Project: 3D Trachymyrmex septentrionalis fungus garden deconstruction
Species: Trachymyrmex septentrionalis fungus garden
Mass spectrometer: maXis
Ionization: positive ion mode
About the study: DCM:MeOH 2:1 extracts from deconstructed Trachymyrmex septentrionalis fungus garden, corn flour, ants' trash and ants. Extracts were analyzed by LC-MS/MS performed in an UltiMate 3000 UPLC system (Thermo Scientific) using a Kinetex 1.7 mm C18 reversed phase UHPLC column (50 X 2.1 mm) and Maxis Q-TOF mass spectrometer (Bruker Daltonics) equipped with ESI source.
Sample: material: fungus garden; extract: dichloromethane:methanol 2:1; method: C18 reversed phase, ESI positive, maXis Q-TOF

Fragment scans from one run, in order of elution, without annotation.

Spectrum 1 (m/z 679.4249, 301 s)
# ProductMz,I(rel)
437.2320,1
495.2426,4
496.2448,1
603.3995,1
621.4171,3
622.4243,1
661.4142,16
662.4171,5
663.4215,1
679.4241,100

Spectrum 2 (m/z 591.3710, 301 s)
# ProductMz,I(rel)
349.1847,2
407.1890,18
408.1901,3
515.3519,2
533.3610,4
573.3604,37
574.3636,12
575.3654,2
591.3708,100

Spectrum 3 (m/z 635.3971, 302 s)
# ProductMz,I(rel)
103.0405,4
365.1663,2
393.2031,3
451.2132,9
452.2088,3
617.3897,22
618.3953,7
619.3809,3
633.3878,6
635.3987,100

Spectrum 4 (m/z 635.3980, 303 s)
# ProductMz,I(rel)
451.2145,8
452.2181,2
559.3807,1
577.3944,3
578.3920,1
617.3875,24
618.3936,8
619.3956,2
635.3980,100

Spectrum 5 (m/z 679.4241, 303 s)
# ProductMz,I(rel)
103.0416,1
133.0858,1
495.2388,4
496.2584,1
621.4229,2
622.4159,1
661.4144,13
662.4161,5
663.4137,1
679.4236,100

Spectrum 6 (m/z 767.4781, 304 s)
# ProductMz,I(rel)
103.0417,3
251.1280,1
273.1444,1
287.1601,1
341.2126,2
622.0389,2
701.4045,3
749.4697,5
750.5051,2
767.4778,100

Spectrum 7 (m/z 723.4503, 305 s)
# ProductMz,I(rel)
539.2648,2
540.2687,1
647.4486,1
665.4397,2
666.4455,1
705.4422,11
706.4445,3
707.4521,1
721.4191,1
723.4516,100

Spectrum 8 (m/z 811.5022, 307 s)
# ProductMz,I(rel)
103.0430,1
208.0019,2
333.2027,1
337.2108,1
339.2043,1
349.1987,2
627.3216,1
793.4942,2
794.5002,1
811.5054,100

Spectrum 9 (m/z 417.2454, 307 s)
# ProductMz,I(rel)
103.0408,100
119.0878,24
133.0864,56
175.1172,24
177.1125,25
201.1163,41
221.0720,24
235.1321,27
337.2148,25
417.2472,59

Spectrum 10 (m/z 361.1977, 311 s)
# ProductMz,I(rel)
145.0509,9
149.0211,7
202.1098,11
216.1239,9
289.1835,7
329.1711,11
337.2071,15
345.2556,9
348.1635,7
361.1982,100

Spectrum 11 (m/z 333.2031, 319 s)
# ProductMz,I(rel)
102.0951,11
109.1006,7
123.1215,7
153.0964,6
176.1382,6
202.1072,11
211.0383,6
246.1228,6
331.1928,17
333.2034,100

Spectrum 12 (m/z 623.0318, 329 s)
# ProductMz,I(rel)
393.9699,23
413.9766,11
415.9724,13
455.9877,19
475.9940,20
477.9890,37
540.0060,98
541.0079,11
558.0157,32
623.0326,100

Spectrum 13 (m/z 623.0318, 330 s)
# ProductMz,I(rel)
318.2992,11
393.9710,22
413.9758,13
415.9708,14
455.9877,19
475.9922,21
477.9885,36
540.0054,97
558.0150,30
623.0317,100

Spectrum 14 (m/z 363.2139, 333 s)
# ProductMz,I(rel)
123.1197,4
202.1107,7
231.0629,4
250.0943,4
313.1776,30
314.1809,6
345.1986,12
346.2054,3
349.1786,4
363.2134,100

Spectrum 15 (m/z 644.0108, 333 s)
# ProductMz,I(rel)
230.1031,6
286.9897,5
331.1876,100
332.1934,22
333.1943,10
335.2173,36
336.2224,13
337.2703,6
602.0367,4
644.0131,9

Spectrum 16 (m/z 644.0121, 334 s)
# ProductMz,I(rel)
331.1872,100
332.1903,27
333.2005,5
335.2186,99
336.2210,16
337.1064,5
337.2753,5

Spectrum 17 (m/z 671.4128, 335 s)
# ProductMz,I(rel)
185.1025,4
230.1108,5
313.1751,15
331.1862,72
332.1924,21
333.1980,12
335.2172,21
337.2727,6
363.2118,100
364.2150,13

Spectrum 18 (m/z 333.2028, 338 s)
# ProductMz,I(rel)
123.1167,10
141.0220,6
223.0668,7
246.1549,6
258.0992,6
285.1796,9
315.1566,7
329.1678,6
331.1914,13
333.2033,100

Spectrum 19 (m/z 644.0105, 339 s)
# ProductMz,I(rel)
294.2831,11
307.1485,10
331.1879,17
333.2045,100
334.2038,14
334.2727,86
335.2145,24
335.2730,12
602.0219,8
644.0113,17

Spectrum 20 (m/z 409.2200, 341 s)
# ProductMz,I(rel)
95.0884,14
157.1080,7
165.1253,5
210.1308,5
228.9676,5
251.0900,100
252.0885,22
289.2076,4
337.2094,6
407.1830,7

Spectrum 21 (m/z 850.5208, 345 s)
# ProductMz,I(rel)
146.9827,38
337.2740,20
338.2748,4
359.2552,5
483.2470,84
484.2502,23
485.2558,4
542.3208,100
543.3243,31
544.3268,5

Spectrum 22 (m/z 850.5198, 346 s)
# ProductMz,I(rel)
146.9820,48
184.0754,7
207.9968,7
337.2761,16
353.1660,6
483.2476,63
484.2568,10
542.3214,100
543.3236,24
545.2769,6

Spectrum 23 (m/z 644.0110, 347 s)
# ProductMz,I(rel)
130.0670,8
157.0750,15
203.0827,100
204.0847,16
331.1853,37
332.1933,20
332.3161,8
333.1992,66
334.2070,21
602.0171,11

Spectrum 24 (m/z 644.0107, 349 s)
# ProductMz,I(rel)
140.0683,10
157.0775,24
192.0661,11
203.0827,91
317.1481,11
333.1984,100
334.2022,33
335.2213,29
602.0209,11
644.0128,11

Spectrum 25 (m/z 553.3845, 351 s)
# ProductMz,I(rel)
198.1105,19
236.1636,21
245.1918,15
254.1751,100
255.1813,28
300.1814,23
349.2517,12
367.2570,16
394.2942,14
413.2619,32

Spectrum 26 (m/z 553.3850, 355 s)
# ProductMz,I(rel)
168.1762,26
222.1862,41
224.2014,21
268.1913,7
307.2748,21
325.2114,8
353.2831,13
381.2728,100
382.2783,26
394.2915,9

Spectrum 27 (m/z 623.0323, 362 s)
# ProductMz,I(rel)
331.9528,11
393.9712,21
413.9780,13
415.9723,13
455.9876,17
475.9944,22
477.9892,39
540.0069,100
558.0172,33
623.0316,99

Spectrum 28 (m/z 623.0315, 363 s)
# ProductMz,I(rel)
393.9705,22
413.9760,15
415.9727,13
455.9872,20
475.9944,23
477.9890,40
540.0057,100
541.0086,12
558.0173,37
623.0318,98

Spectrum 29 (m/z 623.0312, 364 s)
# ProductMz,I(rel)
331.9540,12
393.9700,22
413.9767,13
415.9714,13
455.9871,16
475.9930,21
477.9889,36
540.0062,94
558.0161,31
623.0323,100

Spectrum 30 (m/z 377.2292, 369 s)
# ProductMz,I(rel)
123.0860,3
157.1006,4
252.1990,3
313.1758,29
314.1801,7
333.1800,3
345.2024,16
346.1940,3
351.1808,3
377.2274,100
